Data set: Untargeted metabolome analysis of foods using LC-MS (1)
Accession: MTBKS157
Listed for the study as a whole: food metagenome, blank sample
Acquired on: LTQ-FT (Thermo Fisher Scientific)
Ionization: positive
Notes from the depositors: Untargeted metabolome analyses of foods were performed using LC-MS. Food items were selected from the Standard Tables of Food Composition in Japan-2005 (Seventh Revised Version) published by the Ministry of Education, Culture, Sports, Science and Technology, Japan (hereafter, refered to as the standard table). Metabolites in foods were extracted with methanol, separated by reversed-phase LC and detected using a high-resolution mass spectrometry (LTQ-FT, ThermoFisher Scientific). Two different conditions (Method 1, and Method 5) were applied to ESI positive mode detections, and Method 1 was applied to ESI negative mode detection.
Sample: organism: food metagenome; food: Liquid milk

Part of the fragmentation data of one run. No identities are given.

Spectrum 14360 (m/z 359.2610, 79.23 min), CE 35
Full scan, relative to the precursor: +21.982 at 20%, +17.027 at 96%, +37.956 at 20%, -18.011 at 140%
251.314/22%; 265.307/11%; 315.298/2%; 341.321/100%

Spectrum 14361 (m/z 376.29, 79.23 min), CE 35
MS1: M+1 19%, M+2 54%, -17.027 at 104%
133.071/11%; 151.054/51%; 167.046/3%; 171.142/9%; 182.935/4%;
189.138/3%; 191.056/7%; 195.051/4%; 209.150/3%; 223.226/4%;
254.987/3%; 262.010/8%; 263.327/7%; 270.020/8%; 283.215/4%;
299.173/3%; 316.028/3%; 321.384/7%; 323.179/8%; 326.961/13%;
330.876/9%; 340.128/3%; 341.288/100%; 345.193/16%; 348.897/16%;
355.367/6%; 357.062/11%; 359.238/28%

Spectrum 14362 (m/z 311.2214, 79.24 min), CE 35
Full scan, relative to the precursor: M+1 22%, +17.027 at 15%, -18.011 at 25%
143.097/4%; 177.231/5%; 213.095/2%; 216.839/2%; 225.129/3%;
253.054/5%; 275.270/32%; 288.099/3%; 293.169/100%

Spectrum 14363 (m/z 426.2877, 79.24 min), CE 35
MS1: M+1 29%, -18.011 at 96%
145.183/10%; 164.070/4%; 236.876/4%; 249.088/16%; 281.346/5%;
314.150/22%; 318.369/7%; 323.259/8%; 331.688/12%; 347.399/10%;
348.282/12%; 349.259/13%; 353.825/6%; 357.169/18%; 359.040/4%;
363.139/7%; 380.281/14%; 385.143/3%; 390.353/4%; 395.049/19%;
397.459/7%; 408.269/100%; 409.394/12%

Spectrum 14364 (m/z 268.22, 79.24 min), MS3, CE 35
212.078/100%; 252.200/6%

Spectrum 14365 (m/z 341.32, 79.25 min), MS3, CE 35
133.055/33%; 195.027/18%; 243.085/38%; 281.277/10%; 323.500/100%

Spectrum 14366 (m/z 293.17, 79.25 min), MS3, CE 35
82.352/4%; 95.139/12%; 162.990/14%; 165.204/21%; 217.190/8%;
235.200/10%; 250.937/8%; 275.252/100%

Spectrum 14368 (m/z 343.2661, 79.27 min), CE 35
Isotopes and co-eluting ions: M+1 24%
307.294/5%; 325.273/100%

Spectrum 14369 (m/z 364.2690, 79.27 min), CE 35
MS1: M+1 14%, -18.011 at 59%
108.975/4%; 120.973/8%; 141.052/20%; 156.817/4%; 176.792/14%;
189.100/19%; 204.052/32%; 211.263/7%; 223.104/3%; 275.185/9%;
303.309/4%; 305.201/56%; 315.288/23%; 322.805/8%; 328.747/41%;
344.031/12%; 345.861/100%; 347.196/57%

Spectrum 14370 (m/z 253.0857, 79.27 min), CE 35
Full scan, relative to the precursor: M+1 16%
108.951/9%; 121.023/5%; 122.956/17%; 126.996/9%; 135.055/5%;
136.990/5%; 147.089/4%; 149.175/4%; 151.075/91%; 151.969/10%;
160.929/4%; 166.060/6%; 168.970/9%; 182.890/6%; 189.036/6%;
191.138/6%; 193.164/8%; 197.081/37%; 205.121/11%; 207.237/7%;
209.103/3%; 211.147/23%; 217.003/21%; 225.100/48%; 231.827/13%;
235.105/100%; 237.854/23%; 251.161/6%

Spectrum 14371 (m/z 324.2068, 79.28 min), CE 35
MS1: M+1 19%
212.167/2%; 240.098/2%; 268.152/100%

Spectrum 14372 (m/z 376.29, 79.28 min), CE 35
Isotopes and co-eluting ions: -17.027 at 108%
133.158/4%; 145.070/8%; 151.102/20%; 157.020/3%; 177.160/2%;
190.845/10%; 195.103/5%; 244.920/3%; 271.070/3%; 272.207/6%;
309.333/3%; 327.137/8%; 331.324/6%; 335.219/8%; 341.123/100%;
358.712/14%; 359.390/39%
